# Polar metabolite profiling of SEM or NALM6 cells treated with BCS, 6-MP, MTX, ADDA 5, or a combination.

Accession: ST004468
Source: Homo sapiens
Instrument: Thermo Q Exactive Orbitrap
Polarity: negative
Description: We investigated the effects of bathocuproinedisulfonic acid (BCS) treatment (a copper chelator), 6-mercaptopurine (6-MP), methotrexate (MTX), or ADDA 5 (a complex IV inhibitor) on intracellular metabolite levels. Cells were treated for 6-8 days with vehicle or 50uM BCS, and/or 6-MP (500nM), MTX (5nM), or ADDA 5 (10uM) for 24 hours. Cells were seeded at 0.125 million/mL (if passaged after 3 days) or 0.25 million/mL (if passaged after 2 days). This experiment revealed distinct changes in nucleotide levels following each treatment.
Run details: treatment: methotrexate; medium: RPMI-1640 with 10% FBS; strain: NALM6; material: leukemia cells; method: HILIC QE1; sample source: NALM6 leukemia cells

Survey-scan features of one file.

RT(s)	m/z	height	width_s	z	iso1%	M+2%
131	164.059	4.8e6	8	-	-	-
131	458.068	4.5e6	5	1	21	-
131	232.073	3.0e6	6	-	-	-
131	214.145	2.9e6	6	-	-	-
131	430.072	2.5e6	5	1	17	-
131	381.982	2.4e6	13	-	-	-
131	163.077	2.3e6	19	-	-	-
131	204.078	2.1e6	6	-	-	-
131	400.062	2.0e6	5	-	-	-
131	295.898	1.7e6	8	-	-	-
131	547.955	1.7e6	5	-	-	-
131	526.167	1.5e6	4	1	24	-
131	300.045	1.4e6	17	-	-	-
131	246.089	1.2e6	5	-	-	-
131	428.056	1.2e6	5	1	22	-
131	414.078	1.1e6	5	-	-	-
131	386.083	1.1e6	5	-	-	-
131	504.073	1.0e6	8	1	35	-
131	241.145	8.9e5	5	-	-	-
131	231.975	8.6e5	5	-	-	-
131	256.156	7.6e5	5	-	-	-
131	167.005	7.1e5	17	-	-	-
131	297.896	6.9e5	5	-	-	-
131	412.974	6.1e5	6	-	-	-
131	271.980	6.1e5	5	-	-	-
131	168.030	5.9e5	11	-	-	-
131	180.030	5.9e5	6	-	-	-
131	256.073	5.8e5	5	-	-	-
131	301.131	5.7e5	10	-	-	-
131	445.084	5.4e5	6	-	-	-
131	309.073	5.3e5	10	-	-	-
131	184.017	5.0e5	6	-	-	-
131	442.072	4.8e5	6	-	-	-
131	243.089	4.6e5	6	-	-	-
131	273.977	4.1e5	5	-	-	-
131	141.092	4.0e5	8	-	-	-
131	320.089	3.7e5	6	-	-	-
131	321.019	3.6e5	6	-	-	-
131	287.050	3.5e5	5	-	-	-
131	488.078	3.4e5	6	-	-	-
131	289.120	3.3e5	3	-	-	-
131	374.046	3.3e5	8	-	-	-
132	348.067	2.3e6	5	1	17	-
132	561.094	5.0e5	5	-	-	-
132	421.018	4.4e5	10	-	-	-
132	315.111	4.3e5	8	-	-	-
132	267.099	3.6e6	5	1	9	-
132	267.063	3.0e6	5	1	14	-
132	471.992	2.9e6	8	1	21	3
132	584.111	2.7e6	4	1	18	-
132	428.002	2.3e6	10	1	17	-
132	505.122	2.1e6	5	1	32	-
132	382.005	1.8e6	5	-	-	-
132	157.087	1.8e6	10	-	-	-
132	183.103	1.6e6	8	-	-	-
132	207.078	1.5e6	11	-	-	-
132	550.079	1.4e6	5	1	20	-
132	373.992	1.3e6	10	1	25	-
132	243.160	1.2e6	4	-	-	-
132	600.106	1.2e6	4	-	-	-
132	149.072	1.2e6	35	-	-	-
132	351.004	1.1e6	4	-	-	-
132	661.057	1.1e6	6	1	23	-
132	382.995	1.0e6	5	-	-	-
132	137.072	9.1e5	16	-	-	-
132	169.087	9.0e5	8	-	-	-
132	353.007	8.5e5	7	-	-	-
132	167.017	8.4e5	14	-	-	-
132	403.127	7.7e5	5	-	-	-
132	750.546	6.7e5	13	-	-	-
132	435.062	6.4e5	6	-	-	-
132	237.125	6.3e5	15	-	-	-
132	331.142	5.8e5	8	-	-	-
132	199.098	5.8e5	8	-	-	-
132	429.023	5.7e5	4	-	-	-
132	351.084	5.4e5	5	-	-	-
132	394.993	5.3e5	12	-	-	-
132	398.004	5.3e5	12	-	-	-
132	291.045	5.2e5	8	-	-	-
132	362.994	5.2e5	8	-	-	-
132	312.073	5.1e5	6	-	-	-
132	187.098	5.1e5	14	-	-	-
132	381.040	5.0e5	8	-	-	-
132	252.099	4.7e5	5	-	-	-
132	259.073	3.6e5	9	-	-	-
132	337.068	3.4e5	5	-	-	-
132	297.027	3.2e5	4	-	-	-
132	421.137	3.2e5	3	-	-	-
132	544.033	3.1e5	3	-	-	-
134	339.084	2.1e6	6	1	10	-
134	520.068	2.0e6	7	1	17	-
134	330.001	5.6e5	4	-	-	-
134	425.109	4.5e5	14	-	-	-
134	417.106	4.1e5	6	-	-	-
134	491.107	5.7e6	13	1	17	5
134	95.025	4.3e6	14	-	-	-
134	112.041	4.3e6	17	-	-	-
134	94.030	4.1e6	13	-	-	-
134	167.046	3.8e6	24	-	-	-
134	259.034	3.7e6	17	-	-	-
